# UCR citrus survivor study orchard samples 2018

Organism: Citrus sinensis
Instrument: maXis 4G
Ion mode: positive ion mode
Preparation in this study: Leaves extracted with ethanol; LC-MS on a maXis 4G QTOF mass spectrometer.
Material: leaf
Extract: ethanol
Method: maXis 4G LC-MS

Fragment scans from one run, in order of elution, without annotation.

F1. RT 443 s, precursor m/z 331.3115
m/z | 相対強度
:-: | :-:
79.0724 | 3
81.0522 | 100
81.0899 | 5
82.0563 | 8
93.0939 | 6
95.1098 | 12
109.1281 | 5
111.0706 | 77
112.0736 | 6
119.1150 | 7
121.1308 | 4
135.1523 | 3
147.1555 | 7
161.1746 | 5
163.0705 | 5
163.1908 | 16
169.1275 | 6
189.0664 | 4
199.1064 | 4
203.2307 | 7
217.0726 | 14
225.1205 | 3
229.1437 | 5
235.0850 | 6
243.2367 | 96
244.2411 | 18
257.1492 | 3
261.2522 | 9
273.1488 | 8
289.1708 | 4
291.1271 | 3
329.2310 | 6
329.2520 | 6
331.3163 | 33

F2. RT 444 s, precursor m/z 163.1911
m/z | 相対強度
:-: | :-:
79.0751 | 2
81.0911 | 32
82.0960 | 3
91.0791 | 3
92.0795 | 3
93.0986 | 2
95.1118 | 4
99.0736 | 3
105.0971 | 2
107.1135 | 67
108.1151 | 5
121.1299 | 2
154.1063 | 2
161.0762 | 3
163.1911 | 100

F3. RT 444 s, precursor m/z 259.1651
m/z | 相対強度
:-: | :-:
161.1017 | 1
171.1231 | 1
173.1058 | 1
177.1016 | 1
189.1050 | 3
199.1284 | 1
201.1069 | 3
202.0790 | 1
202.1404 | 1
203.0861 | 1
203.1253 | 1
205.1040 | 5
213.1104 | 3
214.1124 | 1
215.0897 | 1
215.1263 | 1
217.1061 | 5
217.1443 | 1
226.1216 | 1
227.1302 | 9
228.1354 | 2
229.1105 | 20
230.1129 | 2
231.1235 | 1
231.1637 | 1
241.1497 | 1
243.1277 | 2
243.1680 | 1
244.1373 | 3
259.1651 | 100

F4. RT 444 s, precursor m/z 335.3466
m/z | 相対強度
:-: | :-:
79.0758 | 8
81.0915 | 8
85.0874 | 3
91.0782 | 3
93.0940 | 8
95.1098 | 15
96.1128 | 2
105.0985 | 5
107.1146 | 6
109.1289 | 9
111.1106 | 2
119.1152 | 2
121.1321 | 10
123.1144 | 2
123.1482 | 3
131.1145 | 2
133.1348 | 3
135.1529 | 3
141.0590 | 2
147.1592 | 3
149.1759 | 3
163.1150 | 3
163.1948 | 3
177.0904 | 3
189.1374 | 2
195.1224 | 3
206.1810 | 2
213.1854 | 3
217.2183 | 2
252.1834 | 3
262.1767 | 2
273.2364 | 4
295.1112 | 2
302.1472 | 2
333.2567 | 2
335.3452 | 100

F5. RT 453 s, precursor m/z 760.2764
m/z | 相対強度
:-: | :-:
128.0617 | 6
143.0852 | 6
158.0728 | 4
173.0963 | 3
199.0759 | 9
201.0914 | 18
255.1388 | 52
256.1425 | 10
257.1542 | 100
258.1578 | 18
504.1303 | 32
505.1341 | 10

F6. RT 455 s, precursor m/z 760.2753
m/z | 相対強度
:-: | :-:
128.0625 | 9
143.0852 | 6
158.0728 | 4
171.0802 | 5
173.0965 | 7
199.0753 | 15
201.0908 | 24
255.1385 | 72
256.1422 | 16
257.1536 | 100
258.1584 | 15
259.1585 | 5
352.1187 | 4
403.2419 | 4
504.1284 | 40
505.1300 | 9

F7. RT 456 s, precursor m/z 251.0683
m/z | 相対強度
:-: | :-:
93.0744 | 6
95.0881 | 7
107.0667 | 3
116.0632 | 5
118.9221 | 5
121.1040 | 6
123.0812 | 4
125.0966 | 5
136.9331 | 7
145.0179 | 5
145.1003 | 5
147.1203 | 5
154.9387 | 6
159.1164 | 4
162.0612 | 3
163.1521 | 4
169.0404 | 8
182.9698 | 4
188.0551 | 5
189.0700 | 4
191.1736 | 6
192.1126 | 5
192.9636 | 6
193.1557 | 2
195.0673 | 5
195.1963 | 4
196.0727 | 5
197.1329 | 4
198.1081 | 6
200.9824 | 5
204.1050 | 6
210.1360 | 5
233.2223 | 2
234.1238 | 4
235.1350 | 7
251.0708 | 100

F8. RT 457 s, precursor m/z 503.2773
m/z | 相対強度
:-: | :-:
131.0507 | 1
159.0447 | 2
189.0556 | 8
203.0704 | 2
229.0856 | 1
243.0994 | 1
259.0955 | 2
264.1008 | 1
265.0847 | 35
266.0866 | 2
266.1574 | 1
283.1280 | 1
368.1501 | 2
377.1031 | 8
378.1037 | 2
427.2258 | 2
445.2348 | 6
446.2415 | 2
485.1977 | 9
485.2717 | 4
486.2022 | 3
486.2743 | 1
501.1967 | 2
501.2627 | 3
503.2780 | 100

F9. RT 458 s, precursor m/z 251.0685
m/z | 相対強度
:-: | :-:
115.0555 | 5
123.0398 | 10
127.0561 | 4
143.0875 | 4
156.0600 | 5
159.1177 | 13
161.0313 | 5
163.1572 | 6
164.0935 | 12
165.0543 | 7
173.0208 | 6
181.1598 | 6
182.9762 | 11
186.0477 | 7
195.0673 | 9
195.1014 | 6
195.1394 | 4
204.0791 | 6
210.0189 | 4
210.9633 | 5
213.2093 | 10
220.0408 | 9
229.0914 | 6
230.8456 | 6
231.2052 | 3
231.7345 | 3
233.0763 | 6
234.1330 | 15
235.1375 | 5
235.1694 | 9
238.1018 | 5
246.9900 | 4
251.0682 | 100

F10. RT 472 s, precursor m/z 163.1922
m/z | 相対強度
:-: | :-:
79.0755 | 8
81.0916 | 35
93.0949 | 5
95.1108 | 6
107.1143 | 69
108.1181 | 3
121.1336 | 6
135.1534 | 3
163.1924 | 100

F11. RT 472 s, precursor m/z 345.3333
m/z | 相対強度
:-: | :-:
81.0529 | 67
81.0912 | 6
82.0552 | 4
95.1113 | 6
107.1145 | 11
119.1186 | 3
121.1327 | 6
125.0910 | 83
126.0951 | 4
133.1365 | 3
135.1539 | 4
143.1071 | 9
147.1559 | 5
163.1926 | 12
183.1499 | 6
203.2343 | 9
243.2383 | 100
244.2413 | 14
261.2532 | 7
345.3340 | 38

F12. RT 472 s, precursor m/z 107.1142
m/z | 相対強度
:-: | :-:
79.0757 | 30
80.0788 | 2
91.0783 | 11
105.0985 | 5
107.1146 | 100

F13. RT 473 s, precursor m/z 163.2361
m/z | 相対強度
:-: | :-:
79.0967 | 10
81.1135 | 47
91.1030 | 3
93.1197 | 9
107.1431 | 100
108.1470 | 5

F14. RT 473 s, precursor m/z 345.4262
m/z | 相対強度
:-: | :-:
81.0747 | 67
81.1136 | 6
107.1434 | 7
125.1247 | 61
126.1283 | 4
143.1454 | 6
183.1981 | 5
243.3036 | 100
244.3072 | 14
261.3247 | 7
345.4263 | 49

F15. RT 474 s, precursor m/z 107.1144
m/z | 相対強度
:-: | :-:
79.0757 | 31
80.0787 | 2
91.0786 | 12
92.0886 | 1
105.0995 | 4
107.1145 | 100

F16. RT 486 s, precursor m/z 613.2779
m/z | 相対強度
:-: | :-:
119.0877 | 5
121.0659 | 6
147.0459 | 5
163.1464 | 7
187.0382 | 10
189.0539 | 10
190.0575 | 7
217.1227 | 6
233.0808 | 11
260.1482 | 5
265.0800 | 10
284.0559 | 7
300.0843 | 6
302.1053 | 9
310.1889 | 5
315.1115 | 6
321.1454 | 7
324.0887 | 8
325.0889 | 6
338.1084 | 9
339.1081 | 7
352.1228 | 6
353.1305 | 5
354.1324 | 26
355.1353 | 6
368.1490 | 15
369.1240 | 6
371.1878 | 17
478.0903 | 5
511.2114 | 13
512.2134 | 9
513.2136 | 9
610.2421 | 27
611.2560 | 13
611.3958 | 10
613.2786 | 100

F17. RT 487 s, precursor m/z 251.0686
m/z | 相対強度
:-: | :-:
83.0835 | 5
93.0690 | 4
97.1030 | 4
109.0295 | 4
117.0623 | 4
121.0635 | 4
134.0629 | 5
135.0314 | 4
136.9293 | 4
151.1096 | 4
154.9464 | 4
164.1171 | 3
164.9650 | 5
177.0400 | 3
182.9703 | 3
193.1212 | 3
195.0754 | 5
196.0693 | 4
203.0673 | 3
205.1794 | 4
207.0679 | 3
209.0157 | 4
212.0168 | 4
215.1810 | 2
217.0859 | 3
218.0674 | 2
220.1088 | 5
221.1093 | 3
227.0685 | 4
229.0887 | 5
231.1295 | 4
234.1306 | 3
235.1344 | 2
235.1529 | 5
249.1289 | 3
251.0698 | 100

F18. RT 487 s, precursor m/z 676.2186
m/z | 相対強度
:-: | :-:
134.0633 | 4
161.1337 | 5
217.0478 | 6
219.0658 | 13
243.1709 | 6
255.0553 | 7
259.0942 | 5
270.0776 | 45
271.0802 | 13
280.0629 | 7
281.0689 | 6
283.0477 | 17
283.0912 | 9
284.0541 | 12
296.0889 | 9
299.1317 | 5
308.0535 | 8
310.1065 | 16
322.0760 | 9
323.0808 | 31
324.0862 | 12
324.1217 | 10
325.0903 | 5
338.1037 | 89
339.1076 | 32
340.1158 | 19
351.1512 | 4
354.1338 | 6
376.1558 | 9
390.1691 | 12
404.1518 | 10
445.2357 | 29
446.1978 | 23
446.2383 | 9
447.1992 | 10
676.2189 | 100

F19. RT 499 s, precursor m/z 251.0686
m/z | 相対強度
:-: | :-:
95.0850 | 4
97.1010 | 5
97.9952 | 4
105.0348 | 8
111.9224 | 3
111.9821 | 3
112.0093 | 2
130.0771 | 6
134.1072 | 4
136.0801 | 4
157.1014 | 4
170.0377 | 4
175.1073 | 5
190.0752 | 4
193.0820 | 5
195.1336 | 6
196.0712 | 2
207.1110 | 7
214.0744 | 5
218.0928 | 3
220.1072 | 5
222.1270 | 4
231.0780 | 5
232.0789 | 6
237.0786 | 5
238.0895 | 7
249.0718 | 2
249.0999 | 4
251.0670 | 100

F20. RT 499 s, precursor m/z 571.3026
m/z | 相対強度
:-: | :-:
81.0308 | 10
107.0862 | 4
125.0570 | 9
163.1502 | 4
183.0971 | 4
189.0565 | 5
229.0882 | 5
231.0654 | 8
243.1011 | 23
243.1719 | 18
244.1068 | 4
245.0785 | 5
251.0671 | 6
261.1136 | 6
265.0824 | 13
273.0763 | 5
287.1251 | 7
310.0716 | 10
329.1397 | 5
338.1038 | 5
343.2245 | 22
344.2222 | 6
345.2402 | 69
346.2437 | 7
351.1213 | 100
352.1238 | 31
487.1730 | 6
512.1686 | 8
513.1755 | 7
568.2450 | 4
569.2416 | 5
571.3047 | 25

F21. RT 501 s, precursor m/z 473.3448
m/z | 相対強度
:-: | :-:
92.0621 | 1
128.0616 | 1
135.1196 | 1
159.0436 | 2
161.0986 | 1
161.1329 | 2
171.0811 | 2
175.0425 | 3
177.0149 | 2
177.0548 | 1
187.0417 | 1
189.0546 | 6
189.0943 | 2
196.0638 | 1
203.0696 | 1
223.1139 | 2
229.0849 | 15
230.0936 | 1
243.0992 | 3
244.1084 | 1
245.0851 | 4
245.1153 | 4
255.1006 | 1
269.1183 | 2
329.1371 | 1
344.2245 | 1
349.0974 | 1
361.1100 | 9
363.1157 | 1
417.1642 | 3
419.1855 | 2
453.2004 | 1
453.3341 | 1
471.1941 | 2
471.2661 | 1
473.3440 | 100

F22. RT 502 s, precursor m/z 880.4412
m/z | 相対強度
:-: | :-:
121.0279 | 8
150.0540 | 7
161.1327 | 4
163.1491 | 5
166.0494 | 65
167.0532 | 6
189.0549 | 22
190.0573 | 5
203.0690 | 5
234.1116 | 4
309.1478 | 3
328.1899 | 11
363.0856 | 6
392.1813 | 6
396.2540 | 100
397.2566 | 27
398.2595 | 4
485.1955 | 9
486.1982 | 11
487.2025 | 4
507.1752 | 8

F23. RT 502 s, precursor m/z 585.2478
m/z | 相対強度
:-: | :-:
131.0480 | 27
159.0436 | 18
161.0607 | 4
173.0574 | 4
175.0365 | 4
187.0428 | 5
187.0737 | 4
189.0545 | 100
190.0596 | 15
203.0708 | 15
215.0707 | 13
216.0781 | 5
217.0828 | 8
220.1101 | 15
229.0857 | 12
255.1052 | 4
256.0626 | 5
267.1016 | 4
274.0680 | 7
275.0917 | 5
281.1170 | 29
282.1186 | 10
307.1349 | 7
329.1360 | 4
342.1517 | 7
345.2387 | 16
346.2426 | 4
364.0872 | 4
389.1005 | 8
464.1805 | 3
483.1799 | 85
484.1823 | 25
485.1945 | 7
526.1562 | 6
582.2120 | 4
583.2373 | 3

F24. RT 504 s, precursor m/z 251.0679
m/z | 相対強度
:-: | :-:
105.0327 | 7
114.0957 | 11
121.0649 | 5
140.9532 | 7
143.0841 | 8
147.0084 | 5
182.0925 | 7
193.0605 | 4
193.0840 | 4
193.9372 | 6
196.0712 | 6
204.0841 | 9
205.1237 | 5
209.0760 | 7
216.0268 | 6
217.0788 | 6
218.0945 | 11
220.1086 | 11
232.0970 | 7
233.1210 | 9
234.1290 | 8
235.1299 | 11
236.1381 | 3
237.0998 | 8
251.0703 | 100

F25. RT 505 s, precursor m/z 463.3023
m/z | 相対強度
:-: | :-:
161.1313 | 7
361.2349 | 100
362.2424 | 19
403.1905 | 17
404.1889 | 4
421.2002 | 7
460.2420 | 3
461.2480 | 7
463.3068 | 12

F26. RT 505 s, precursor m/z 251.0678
m/z | 相対強度
:-: | :-:
105.0733 | 31
120.0411 | 9
145.1048 | 15
159.0308 | 5
168.0456 | 13
180.0836 | 18
181.0667 | 4
191.1202 | 11
192.0820 | 10
195.0669 | 42
196.0773 | 7
212.0654 | 7
217.0966 | 11
222.1280 | 7
234.1263 | 6
235.1320 | 40
236.1379 | 6
246.0437 | 9
251.0705 | 100

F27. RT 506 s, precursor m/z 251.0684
m/z | 相対強度
:-: | :-:
81.0718 | 18
86.0675 | 9
93.0722 | 9
113.0569 | 11
115.0549 | 9
163.0696 | 13
166.0871 | 9
179.0739 | 9
179.1016 | 9
181.0839 | 12
191.0692 | 8
191.1808 | 12
195.0633 | 22
197.1039 | 17
202.0615 | 5
207.0940 | 9
208.1084 | 10
214.1632 | 7
229.0978 | 10
234.1294 | 33
235.1301 | 9
236.1409 | 10
239.0998 | 9
248.1464 | 12
248.9840 | 9
251.0716 | 100

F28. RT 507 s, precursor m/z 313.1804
m/z | 相対強度
:-: | :-:
131.0865 | 3
133.0646 | 3
145.0651 | 8
159.0799 | 4
161.0596 | 14
173.0600 | 20
174.0636 | 4
187.0389 | 3
187.0762 | 6
189.0553 | 87
190.0589 | 12
200.0469 | 4
201.0560 | 24
202.0573 | 3
213.0553 | 7
215.0712 | 37
216.0723 | 3
223.0757 | 3
227.0724 | 4
227.1086 | 3
243.1007 | 3
255.1032 | 3
257.1184 | 76
258.1215 | 13
311.1689 | 3
313.1815 | 100

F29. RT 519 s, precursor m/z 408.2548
m/z | 相対強度
:-: | :-:
86.0235 | 6
93.0711 | 3
121.0288 | 16
121.1019 | 1
122.0288 | 2
124.0743 | 2
147.0678 | 6
152.0691 | 5
161.1322 | 2
164.0723 | 4
173.0955 | 7
180.0659 | 11
187.0758 | 14
188.0828 | 1
228.1034 | 2
230.1178 | 7
246.1134 | 45
247.1179 | 6
248.1275 | 2
284.0898 | 1
340.1152 | 2
408.2556 | 100

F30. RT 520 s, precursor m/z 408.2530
m/z | 相対強度
:-: | :-:
86.0278 | 3
107.0484 | 5
121.0282 | 100
122.0323 | 4
137.0241 | 8
146.0621 | 3
149.0206 | 3
164.0712 | 12
165.0742 | 3
180.0660 | 39
182.0454 | 14
246.1132 | 9
248.1290 | 5
342.2027 | 9
344.1812 | 4
406.1720 | 13
408.2539 | 30

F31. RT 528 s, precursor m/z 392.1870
m/z | 相対強度
:-: | :-:
166.0475 | 3
268.0655 | 4
278.0778 | 4
280.0646 | 4
294.1132 | 6
306.0784 | 16
321.0992 | 3
336.1243 | 100
337.1252 | 22
392.1877 | 31

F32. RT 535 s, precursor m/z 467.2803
m/z | 相対強度
:-: | :-:
121.1005 | 3
135.1165 | 4
183.0427 | 15
183.0816 | 3
187.0756 | 5
201.0537 | 7
201.0903 | 3
211.0746 | 8
229.0867 | 98
230.0902 | 18
243.1012 | 4
247.0972 | 25
248.1023 | 3
339.2911 | 100
340.2947 | 22
341.2974 | 5
447.2898 | 4
449.2710 | 52
450.2739 | 14

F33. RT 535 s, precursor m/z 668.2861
m/z | 相対強度
:-: | :-:
81.0322 | 3
121.0276 | 4
125.0606 | 3
159.0427 | 3
201.0537 | 3
229.0486 | 3
239.0686 | 3
243.1701 | 5
245.0796 | 5
257.0803 | 17
259.0986 | 3
271.0937 | 7
273.0621 | 11
286.0704 | 3
287.1277 | 3
288.0892 | 17
289.0922 | 5
297.0612 | 7
298.0684 | 4
300.0951 | 4
308.0532 | 4
313.1429 | 45
314.1463 | 10
325.0608 | 6
340.0832 | 16
345.2413 | 14
346.2430 | 5
382.1661 | 3
408.1418 | 3
524.1382 | 4
552.1612 | 3
584.1976 | 3
598.2029 | 4
600.2134 | 4
665.3445 | 3
668.2866 | 100

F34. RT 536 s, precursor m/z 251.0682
m/z | 相対強度
:-: | :-:
86.0689 | 5
97.0686 | 7
105.0347 | 5
105.0695 | 7
120.0409 | 5
141.0272 | 5
154.9421 | 8
164.9618 | 6
169.0848 | 7
170.1495 | 7
172.9525 | 6
179.0804 | 5
180.0796 | 5
181.0907 | 17
191.0752 | 10
192.0729 | 10
193.0925 | 4
194.0968 | 6
195.0667 | 13
195.0988 | 4
196.0736 | 13
196.1070 | 6
200.1224 | 7
204.0807 | 7
205.1965 | 6
206.0968 | 8
208.1149 | 12
219.1051 | 5
220.0111 | 7
220.1107 | 27
233.1242 | 7
234.1288 | 42
235.1313 | 37
248.1403 | 4
249.1919 | 4
251.0704 | 100

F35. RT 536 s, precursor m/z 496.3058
m/z | 相対強度
:-: | :-:
81.0690 | 5
85.0640 | 26
121.0287 | 14
121.1001 | 5
161.1304 | 8
166.0501 | 8
169.1217 | 77
170.1279 | 5
187.0742 | 7
213.0556 | 5
215.0338 | 4
232.1009 | 10
241.0844 | 5
250.1625 | 6
251.1578 | 6
252.1742 | 29
253.1763 | 8
255.0672 | 32
256.0695 | 6
257.0841 | 19
259.0947 | 56
260.0986 | 10
265.0827 | 16
266.0836 | 6
267.0999 | 13
273.0727 | 7
277.1079 | 9
311.1294 | 18
328.1912 | 8
329.1378 | 17
334.1638 | 7
413.1969 | 13
431.2081 | 5
479.2858 | 14
480.2873 | 5
496.3046 | 100

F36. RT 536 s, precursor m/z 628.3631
m/z | 相対強度
:-: | :-:
81.0690 | 8
95.0469 | 5
107.0868 | 6
121.0281 | 12
128.0695 | 10
133.0664 | 4
145.0643 | 9
150.0572 | 11
151.0611 | 3
155.0833 | 7
157.0642 | 4
161.1323 | 8
163.1506 | 7
166.0502 | 97
167.0509 | 12
173.0595 | 5
173.0970 | 27
187.0776 | 3
196.1228 | 3
215.1058 | 10
231.1059 | 3
328.1941 | 14
334.1136 | 8
335.1234 | 5
396.2529 | 100
397.2550 | 28
398.2618 | 6
403.1873 | 40
404.1989 | 5
457.1753 | 3
510.1530 | 3
611.3579 | 3
625.3519 | 5
625.4595 | 4
626.4626 | 7
628.3618 | 31

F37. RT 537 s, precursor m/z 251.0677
m/z | 相対強度
:-: | :-:
93.9605 | 4
117.0710 | 3
131.0857 | 4
155.0843 | 4
156.0937 | 4
158.0591 | 9
163.0250 | 4
168.0807 | 10
169.0882 | 4
170.0953 | 3
177.0578 | 3
180.0778 | 4
181.0890 | 8
182.9695 | 4
193.0833 | 4
194.0939 | 13
195.0652 | 10
195.0999 | 5
196.0650 | 3
196.1112 | 6
204.0789 | 6
205.0872 | 6
206.0971 | 5
208.1226 | 4
209.1228 | 4
218.9910 | 6
220.1131 | 37
221.1161 | 10
223.1229 | 4
233.1273 | 6
234.1265 | 59
235.1340 | 40
236.1373 | 5
248.1400 | 7
249.1108 | 10
251.0693 | 100

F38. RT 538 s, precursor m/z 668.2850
m/z | 相対強度
:-: | :-:
81.0308 | 13
119.0826 | 4
125.0578 | 14
132.0564 | 5
147.0434 | 4
173.0919 | 4
189.0568 | 6
233.0846 | 5
240.0685 | 4
243.0926 | 7
243.1724 | 27
257.0807 | 15
267.0621 | 6
281.0785 | 5
288.0873 | 11
296.1040 | 5
298.0735 | 5
313.1426 | 24
314.1476 | 6
338.1044 | 9
340.0791 | 5
340.1238 | 5
341.0865 | 6
343.2279 | 8
344.2264 | 4
345.2412 | 100
346.2402 | 10
347.2463 | 6
349.1390 | 5
354.1351 | 7
424.3381 | 4
459.1747 | 4
475.2231 | 4
502.1884 | 4
666.2636 | 5
668.2847 | 28

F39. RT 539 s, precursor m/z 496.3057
m/z | 相対強度
:-: | :-:
85.0627 | 7
145.0661 | 8
154.0120 | 6
161.1316 | 13
169.1157 | 13
181.0893 | 31
182.1002 | 8
184.1123 | 16
196.1115 | 29
215.0366 | 13
239.0687 | 7
242.0558 | 11
250.1571 | 12
251.0659 | 18
251.1636 | 7
252.1748 | 100
253.1784 | 17
257.0822 | 64
258.0879 | 12
259.0965 | 24
260.1006 | 6
265.0830 | 25
266.0907 | 14
267.0987 | 20
268.1025 | 6
268.1708 | 7
313.1434 | 32
314.1437 | 12
372.1598 | 9
384.1284 | 6
392.2072 | 7
395.2013 | 6
424.1747 | 6
493.3465 | 7
494.2756 | 7
496.3020 | 41

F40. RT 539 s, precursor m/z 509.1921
m/z | 相対強度
:-: | :-:
81.0328 | 2
147.1158 | 1
161.1395 | 2
169.1217 | 2
172.0485 | 2
189.0405 | 1
198.1453 | 2
212.9441 | 2
249.1844 | 2
250.1597 | 2
251.0675 | 17
252.0487 | 2
257.0802 | 2
265.0842 | 28
265.3013 | 2
266.0833 | 4
267.1013 | 6
269.1221 | 2
279.1078 | 2
281.0799 | 22
282.0813 | 7
284.0934 | 1
288.0886 | 2
292.1255 | 1
299.0955 | 4
300.0926 | 3
351.1204 | 2
395.1667 | 2
415.1034 | 1
428.0013 | 2
477.1742 | 2
498.1423 | 1
506.3017 | 3
507.1761 | 21
507.2648 | 2
509.1935 | 100
